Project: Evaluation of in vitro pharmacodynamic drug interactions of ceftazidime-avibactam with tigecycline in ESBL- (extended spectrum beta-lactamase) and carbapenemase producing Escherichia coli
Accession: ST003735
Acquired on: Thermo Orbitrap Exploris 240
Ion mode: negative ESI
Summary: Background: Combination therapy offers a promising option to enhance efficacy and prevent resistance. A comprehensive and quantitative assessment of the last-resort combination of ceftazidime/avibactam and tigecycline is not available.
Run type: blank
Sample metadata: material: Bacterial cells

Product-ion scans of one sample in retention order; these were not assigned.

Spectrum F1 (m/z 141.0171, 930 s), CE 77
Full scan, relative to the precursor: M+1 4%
59.014 1000

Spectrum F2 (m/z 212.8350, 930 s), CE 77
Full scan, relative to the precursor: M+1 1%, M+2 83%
85.888 24;
114.936 1000;
123.903 350;
212.835 193

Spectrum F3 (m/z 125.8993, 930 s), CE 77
42.011 13;
44.104 13;
49.791 13;
59.236 14;
61.226 14;
63.614 13;
65.325 12;
80.836 13;
85.773 14;
125.900 1000

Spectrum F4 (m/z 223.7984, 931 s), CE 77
123.902 989;
125.900 1000;
223.799 341

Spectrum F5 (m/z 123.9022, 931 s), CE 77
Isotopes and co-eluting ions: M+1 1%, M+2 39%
40.973 8;
82.041 13;
94.030 11;
109.898 12;
123.902 1000

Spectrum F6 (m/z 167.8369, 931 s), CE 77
43.736 22;
67.877 27;
132.868 1000;
151.880 23;
167.837 129

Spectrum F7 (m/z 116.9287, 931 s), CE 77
73.029 52;
99.926 399;
116.929 1000

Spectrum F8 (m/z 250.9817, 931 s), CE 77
58.186 1000;
64.596 731;
64.793 750;
125.961 684;
195.653 684;
215.630 924;
222.155 684

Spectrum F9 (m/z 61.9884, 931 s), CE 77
45.994 66;
61.988 1000

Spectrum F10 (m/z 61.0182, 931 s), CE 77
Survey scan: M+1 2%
60.993 6;
61.018 1000

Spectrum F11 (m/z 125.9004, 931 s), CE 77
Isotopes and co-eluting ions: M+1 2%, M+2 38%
43.228 15;
43.920 12;
95.541 12;
100.326 12;
110.603 13;
125.900 1000

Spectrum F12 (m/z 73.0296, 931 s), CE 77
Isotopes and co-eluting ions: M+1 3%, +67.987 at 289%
47.080 60;
73.030 1000

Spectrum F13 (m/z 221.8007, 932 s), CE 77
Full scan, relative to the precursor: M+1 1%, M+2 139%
123.902 1000;
221.801 165

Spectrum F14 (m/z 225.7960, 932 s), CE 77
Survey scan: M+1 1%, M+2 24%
123.902 225;
125.900 1000;
127.898 199;
225.796 178

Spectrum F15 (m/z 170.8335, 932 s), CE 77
59.424 97;
120.780 89;
150.798 88;
170.834 1000

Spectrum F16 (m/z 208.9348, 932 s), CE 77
65.236 1000;
70.779 784;
89.255 827;
143.240 798;
201.373 873

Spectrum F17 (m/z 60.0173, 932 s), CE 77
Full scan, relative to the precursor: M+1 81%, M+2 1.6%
60.017 1000

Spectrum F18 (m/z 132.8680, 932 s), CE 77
71.014 16;
115.004 41;
132.868 1000

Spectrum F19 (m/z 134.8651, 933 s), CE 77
92.897 8;
99.926 28;
134.866 1000

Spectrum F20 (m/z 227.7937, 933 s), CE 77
106.041 99;
125.900 1000;
127.897 966;
227.794 309

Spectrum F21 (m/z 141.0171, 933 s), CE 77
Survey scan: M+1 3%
59.014 1000

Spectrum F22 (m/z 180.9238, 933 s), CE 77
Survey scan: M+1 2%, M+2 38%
41.015 124;
60.931 61;
83.025 1000;
112.923 136;
180.925 167

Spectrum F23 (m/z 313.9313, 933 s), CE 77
61.988 1000;
67.877 74;
83.957 79;
89.962 72;
97.248 85

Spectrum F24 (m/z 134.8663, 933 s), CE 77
99.926 33;
134.866 1000

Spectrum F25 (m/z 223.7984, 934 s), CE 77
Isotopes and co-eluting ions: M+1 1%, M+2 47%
123.902 1000;
125.900 917;
223.798 348

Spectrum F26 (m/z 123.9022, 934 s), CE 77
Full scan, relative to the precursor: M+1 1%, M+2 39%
94.030 12;
103.887 9;
123.902 1000

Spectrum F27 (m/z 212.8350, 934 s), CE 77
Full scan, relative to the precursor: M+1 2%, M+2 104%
100.129 28;
114.937 1000;
123.902 344;
212.835 103

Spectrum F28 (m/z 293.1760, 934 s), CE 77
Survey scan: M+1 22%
74.977 74;
188.128 76;
220.147 420;
221.155 1000;
236.106 490;
274.883 230

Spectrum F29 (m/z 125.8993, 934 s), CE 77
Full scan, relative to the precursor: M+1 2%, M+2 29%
47.372 13;
50.646 14;
66.772 11;
93.803 15;
110.523 14;
125.900 1000

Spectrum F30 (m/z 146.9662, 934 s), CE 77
42.136 50;
52.735 53;
57.976 55;
61.989 1000;
80.973 45

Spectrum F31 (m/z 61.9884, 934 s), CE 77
45.994 68;
61.988 1000

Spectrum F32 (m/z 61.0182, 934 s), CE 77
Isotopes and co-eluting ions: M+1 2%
60.993 12;
61.018 1000

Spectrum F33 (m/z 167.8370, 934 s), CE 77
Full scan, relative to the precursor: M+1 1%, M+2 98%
70.565 24;
80.238 23;
80.713 25;
108.629 28;
132.868 1000;
167.837 156

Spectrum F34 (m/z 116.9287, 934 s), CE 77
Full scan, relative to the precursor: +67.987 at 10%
58.049 13;
71.050 15;
73.030 42;
99.926 394;
116.929 1000

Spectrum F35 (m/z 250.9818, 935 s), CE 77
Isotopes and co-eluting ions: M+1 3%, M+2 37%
77.772 1000;
81.990 767;
89.812 781;
167.283 804

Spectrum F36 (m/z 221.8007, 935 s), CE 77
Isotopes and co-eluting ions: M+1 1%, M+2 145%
123.902 1000;
221.801 174

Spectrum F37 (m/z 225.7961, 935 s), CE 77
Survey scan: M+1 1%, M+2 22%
123.902 243;
125.900 1000;
127.898 224;
225.796 155

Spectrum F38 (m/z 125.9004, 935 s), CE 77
101.998 11;
105.096 10;
108.021 13;
125.900 1000

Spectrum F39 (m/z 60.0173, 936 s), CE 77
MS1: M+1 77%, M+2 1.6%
60.017 1000

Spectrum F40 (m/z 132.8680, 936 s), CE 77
71.014 21;
72.993 9;
91.119 10;
115.004 45;
132.868 1000

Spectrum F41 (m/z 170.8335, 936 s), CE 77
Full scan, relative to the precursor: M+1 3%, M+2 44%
43.672 119;
70.489 108;
78.564 108;
150.481 114;
170.834 1000

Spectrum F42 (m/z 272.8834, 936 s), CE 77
99.926 356;
116.929 1000;
243.749 32;
272.884 100

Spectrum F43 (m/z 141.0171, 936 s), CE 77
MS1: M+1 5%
59.014 1000

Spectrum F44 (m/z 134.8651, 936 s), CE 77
40.958 9;
77.092 10;
99.926 34;
134.866 1000

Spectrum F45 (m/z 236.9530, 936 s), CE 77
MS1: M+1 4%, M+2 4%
59.014 45;
99.926 337;
100.934 82;
114.936 295;
116.929 1000;
120.055 34;
136.863 57;
162.917 60;
218.860 47

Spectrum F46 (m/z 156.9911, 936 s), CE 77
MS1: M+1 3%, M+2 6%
59.014 1000;
90.960 75;
112.923 233

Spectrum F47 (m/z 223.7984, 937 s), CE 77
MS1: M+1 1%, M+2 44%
123.902 1000;
125.900 980;
223.798 322

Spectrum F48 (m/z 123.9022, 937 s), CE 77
41.014 12;
94.030 18;
96.949 11;
123.902 1000

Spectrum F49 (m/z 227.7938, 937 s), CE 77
125.900 999;
127.898 1000;
178.132 66;
227.794 201

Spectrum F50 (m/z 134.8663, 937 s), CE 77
99.926 46;
105.913 9;
109.060 10;
134.866 1000

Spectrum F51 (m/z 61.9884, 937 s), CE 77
45.994 70;
61.988 1000

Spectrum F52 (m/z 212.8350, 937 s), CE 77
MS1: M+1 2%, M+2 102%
68.072 30;
114.937 1000;
123.902 305;
151.040 30;
207.798 30;
212.835 107

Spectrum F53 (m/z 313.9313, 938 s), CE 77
61.988 1000;
63.760 103;
84.905 99;
106.095 103;
131.333 99

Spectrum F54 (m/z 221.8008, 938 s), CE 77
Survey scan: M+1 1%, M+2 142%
123.902 1000;
221.801 156

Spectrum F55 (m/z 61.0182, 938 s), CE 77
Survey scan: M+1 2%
45.022 6;
45.993 8;
61.018 1000

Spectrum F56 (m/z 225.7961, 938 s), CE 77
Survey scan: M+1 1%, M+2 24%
123.902 224;
125.900 1000;
127.897 215;
225.796 171

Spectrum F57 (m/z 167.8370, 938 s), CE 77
40.432 28;
47.071 28;
61.109 34;
68.732 27;
78.397 27;
97.152 34;
112.792 31;
132.868 1000;
141.248 29;
167.837 126

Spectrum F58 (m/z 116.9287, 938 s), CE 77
73.029 38;
99.926 347;
116.929 1000

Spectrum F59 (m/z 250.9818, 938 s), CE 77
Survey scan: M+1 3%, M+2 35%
50.229 976;
50.761 1000;
124.568 974;
163.228 974

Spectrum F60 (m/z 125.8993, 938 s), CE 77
45.923 12;
82.888 12;
108.031 11;
125.900 1000

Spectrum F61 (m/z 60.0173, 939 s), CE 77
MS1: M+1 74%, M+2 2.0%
60.017 1000

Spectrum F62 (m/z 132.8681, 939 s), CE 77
71.014 23;
115.004 44;
132.868 1000

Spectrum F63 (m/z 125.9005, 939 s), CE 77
40.234 13;
63.320 16;
72.398 12;
86.701 14;
93.580 13;
109.610 13;
125.900 1000

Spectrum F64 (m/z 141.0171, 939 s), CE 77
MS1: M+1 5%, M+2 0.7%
59.014 1000;
141.021 21

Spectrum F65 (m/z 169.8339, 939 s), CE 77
54.034 848;
65.755 902;
84.438 832;
88.700 779;
91.743 1000;
139.135 908;
141.009 835

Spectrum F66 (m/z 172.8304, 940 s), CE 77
59.967 25;
76.970 287;
136.937 31;
154.948 1000;
172.831 177

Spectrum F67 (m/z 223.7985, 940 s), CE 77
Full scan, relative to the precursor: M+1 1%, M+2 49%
123.902 993;
125.900 1000;
223.799 340

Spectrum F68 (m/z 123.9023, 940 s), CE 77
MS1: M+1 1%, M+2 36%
41.015 13;
47.674 11;
123.902 1000

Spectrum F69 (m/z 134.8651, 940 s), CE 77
99.926 36;
134.866 1000

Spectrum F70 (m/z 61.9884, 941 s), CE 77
45.994 69;
61.988 1000

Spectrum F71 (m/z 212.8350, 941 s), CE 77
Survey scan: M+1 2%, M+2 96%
68.073 28;
71.907 30;
114.936 1000;
123.902 367;
180.874 30;
212.835 81

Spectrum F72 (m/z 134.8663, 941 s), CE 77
78.787 12;
99.926 44;
123.613 12;
134.866 1000

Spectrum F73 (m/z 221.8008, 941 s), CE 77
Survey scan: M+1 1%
123.902 1000;
221.801 176

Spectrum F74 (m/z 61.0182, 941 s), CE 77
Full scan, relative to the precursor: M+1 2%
61.018 1000

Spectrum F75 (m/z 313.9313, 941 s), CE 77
61.988 1000;
98.755 113;
222.051 94;
295.504 113

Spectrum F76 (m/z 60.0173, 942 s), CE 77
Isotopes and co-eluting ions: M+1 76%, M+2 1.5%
60.017 1000

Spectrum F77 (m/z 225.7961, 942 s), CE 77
123.902 274;
125.900 1000;
127.898 261;
225.796 179

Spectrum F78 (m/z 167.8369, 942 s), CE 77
47.075 29;
51.901 28;
132.868 1000;
167.837 115

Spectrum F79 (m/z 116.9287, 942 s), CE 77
59.014 14;
73.029 53;
99.926 359;
116.929 1000

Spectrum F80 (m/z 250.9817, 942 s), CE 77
52.363 1000;
76.599 887;
160.664 762;
204.123 812

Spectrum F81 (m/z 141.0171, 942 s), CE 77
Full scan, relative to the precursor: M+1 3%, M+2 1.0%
59.014 1000

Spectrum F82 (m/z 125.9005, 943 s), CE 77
42.637 12;
47.791 11;
100.835 15;
111.892 12;
125.900 1000

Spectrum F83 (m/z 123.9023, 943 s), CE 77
41.014 17;
59.984 11;
94.030 13;
101.948 9;
123.902 1000

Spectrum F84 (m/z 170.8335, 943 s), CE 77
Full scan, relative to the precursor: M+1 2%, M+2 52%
110.992 90;
146.070 140;
170.833 1000

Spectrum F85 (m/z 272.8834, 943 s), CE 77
62.059 33;
76.970 40;
99.926 372;
116.929 1000;
254.873 45;
272.885 65

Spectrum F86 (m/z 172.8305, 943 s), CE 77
55.065 22;
76.970 292;
80.098 21;
136.938 34;
154.948 1000;
172.831 167

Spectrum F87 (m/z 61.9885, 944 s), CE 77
45.994 67;
61.988 1000

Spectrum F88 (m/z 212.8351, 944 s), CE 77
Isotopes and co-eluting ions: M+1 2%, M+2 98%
114.936 1000;
119.012 29;
123.902 353;
212.834 90

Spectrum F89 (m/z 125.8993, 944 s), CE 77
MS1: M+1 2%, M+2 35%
49.177 15;
53.156 13;
72.083 11;
75.028 13;
125.900 1000

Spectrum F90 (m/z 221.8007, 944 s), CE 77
123.902 1000;
221.801 149

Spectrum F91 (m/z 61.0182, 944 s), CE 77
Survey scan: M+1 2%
58.892 6;
61.018 1000
